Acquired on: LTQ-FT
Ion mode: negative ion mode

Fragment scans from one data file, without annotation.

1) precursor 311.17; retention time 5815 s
strong (>30%): 183.010 267.297 293.304
medium (5-30%): 184.111 185.160 197.037 197.960 212.137 225.287 283.175
weak (<5%): 170.047 208.989 226.176 235.130 236.233 239.156 240.169 247.192 253.114 269.161 291.170

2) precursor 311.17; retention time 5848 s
strong (>30%): 183.008 293.141
medium (5-30%): 170.096 184.036 197.027 198.151 225.111 225.992 227.288 239.226 247.188 249.127
weak (<5%): 185.146 190.043 231.154 237.006 240.218 243.109 275.115 291.225 291.991

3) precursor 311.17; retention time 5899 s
strong (>30%): 183.010 293.227
medium (5-30%): 169.976 184.074 197.102 199.185 247.265 249.247 267.230
weak (<5%): 187.137 197.995 212.154 224.941 226.200 239.248 240.150 252.955 266.206 269.036 279.002 295.029

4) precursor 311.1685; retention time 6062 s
strong (>30%): 183.014 197.123
medium (5-30%): 184.043 198.073 239.177 247.305 267.220 293.231
weak (<5%): 169.913 212.114 225.144 248.261 253.139

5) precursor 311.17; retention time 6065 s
strong (>30%): 183.005 197.017
medium (5-30%): 184.097 198.034 239.272 267.289 293.205
weak (<5%): 170.024 211.100 225.091 226.019 253.231

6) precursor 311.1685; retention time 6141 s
strong (>30%): 183.004
medium (5-30%): 169.935 184.006 197.000 239.171 247.283 267.218 293.238
weak (<5%): 198.125 212.112 225.112 226.040 249.309 253.155

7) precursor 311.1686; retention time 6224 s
strong (>30%): 183.009
medium (5-30%): 170.039 184.035 197.032 198.122 239.296 247.204 293.277
weak (<5%): 96.914 211.201 212.170 253.255
